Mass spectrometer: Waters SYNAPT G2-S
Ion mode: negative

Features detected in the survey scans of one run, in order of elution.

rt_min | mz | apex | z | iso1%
5.81 | 399.197 | 3.2e2 | - | -
5.81 | 402.153 | 3.0e2 | - | -
5.81 | 253.526 | 2.9e2 | - | -
5.83 | 269.174 | 2.6e3 | - | -
5.83 | 179.107 | 2.0e3 | - | -
5.83 | 525.147 | 1.4e3 | 1 | 23
5.83 | 401.141 | 7.8e2 | - | -
5.83 | 621.099 | 7.3e2 | 1 | 40
5.83 | 235.132 | 7.2e2 | - | -
5.83 | 266.100 | 6.1e2 | - | -
5.83 | 367.139 | 6.0e2 | - | -
5.83 | 266.139 | 4.8e2 | - | -
5.83 | 352.018 | 3.4e2 | - | -
5.84 | 287.148 | 1.9e3 | - | -
5.84 | 491.112 | 1.8e3 | - | -
5.84 | 563.262 | 1.4e3 | - | -
5.84 | 413.211 | 8.5e2 | - | -
5.84 | 265.143 | 8.1e2 | - | -
5.84 | 559.100 | 5.2e2 | - | -
5.84 | 240.039 | 4.2e2 | - | -
5.84 | 469.113 | 3.6e2 | - | -
5.84 | 557.100 | 3.4e2 | - | -
5.84 | 461.234 | 3.3e2 | - | -
5.84 | 405.165 | 2.8e2 | - | -
5.84 | 218.977 | 2.6e2 | - | -
5.84 | 257.048 | 2.5e2 | - | -
5.84 | 189.055 | 2.5e2 | - | -
5.86 | 211.042 | 4.1e3 | 1 | 14
5.86 | 477.134 | 2.0e3 | - | -
5.86 | 303.142 | 2.0e3 | - | -
5.86 | 525.262 | 1.9e3 | - | -
5.86 | 268.035 | 1.8e3 | - | -
5.86 | 358.129 | 1.6e3 | - | -
5.86 | 725.337 | 1.5e3 | - | -
5.86 | 318.135 | 1.2e3 | - | -
5.86 | 417.208 | 1.0e3 | - | -
5.86 | 463.156 | 8.8e2 | - | -
5.86 | 162.022 | 6.7e2 | - | -
5.86 | 255.064 | 5.8e2 | - | -
5.86 | 550.223 | 4.1e2 | - | -
5.89 | 420.221 | 4.2e3 | 1 | 17
5.89 | 383.039 | 2.5e3 | 1 | 20
5.89 | 211.096 | 1.3e3 | - | -
5.89 | 431.222 | 1.2e3 | - | -
5.89 | 397.182 | 1.0e3 | - | -
5.89 | 333.153 | 8.9e2 | - | -
5.89 | 325.126 | 8.0e2 | - | -
5.89 | 475.082 | 6.8e2 | - | -
5.89 | 287.184 | 5.6e2 | - | -
5.89 | 397.145 | 4.7e2 | - | -
5.89 | 363.177 | 4.7e2 | - | -
5.89 | 527.041 | 4.6e2 | - | -
5.89 | 511.049 | 4.6e2 | - | -
5.89 | 381.152 | 4.6e2 | - | -
5.89 | 213.111 | 4.3e2 | - | -
5.89 | 335.148 | 2.9e2 | - | -
5.89 | 426.180 | 2.6e2 | - | -
5.91 | 284.148 | 2.9e3 | - | -
5.91 | 445.239 | 2.7e3 | 1 | 27
5.91 | 427.156 | 2.2e3 | - | -
5.91 | 341.100 | 2.0e3 | - | -
5.91 | 242.137 | 1.7e3 | - | -
5.91 | 273.074 | 1.6e3 | - | -
5.91 | 407.168 | 1.3e3 | - | -
5.91 | 287.105 | 1.2e3 | - | -
5.91 | 363.199 | 1.1e3 | - | -
5.91 | 445.202 | 1.1e3 | - | -
5.91 | 392.167 | 8.9e2 | - | -
5.91 | 227.129 | 7.3e2 | - | -
5.91 | 295.152 | 5.9e2 | - | -
5.91 | 411.162 | 5.0e2 | - | -
5.91 | 357.151 | 4.3e2 | - | -
5.91 | 375.163 | 4.2e2 | - | -
5.91 | 339.035 | 3.9e2 | - | -
5.91 | 409.143 | 3.5e2 | - | -
5.91 | 244.996 | 3.2e2 | - | -
5.91 | 336.145 | 3.0e2 | - | -
5.91 | 417.171 | 2.9e2 | - | -
5.91 | 269.156 | 2.9e2 | - | -
5.91 | 556.111 | 2.5e2 | - | -
5.91 | 348.144 | 2.4e2 | - | -
5.92 | 439.182 | 4.2e3 | - | -
5.92 | 387.161 | 2.0e3 | - | -
5.92 | 373.182 | 2.0e3 | - | -
5.92 | 497.070 | 8.3e2 | - | -
5.92 | 225.112 | 7.4e2 | - | -
5.92 | 397.055 | 6.5e2 | - | -
5.92 | 253.142 | 6.3e2 | - | -
5.92 | 281.101 | 6.0e2 | - | -
5.92 | 385.145 | 5.8e2 | - | -
5.92 | 395.039 | 3.7e2 | - | -
5.92 | 163.039 | 3.1e2 | - | -
5.92 | 475.154 | 2.5e2 | - | -
5.92 | 428.131 | 2.5e2 | - | -
5.94 | 303.215 | 3.7e3 | - | -
5.94 | 113.024 | 3.1e3 | - | -
5.94 | 429.207 | 2.0e3 | - | -
5.94 | 239.068 | 1.7e3 | - | -
5.94 | 441.175 | 1.6e3 | 1 | 21
5.94 | 453.172 | 1.3e3 | - | -
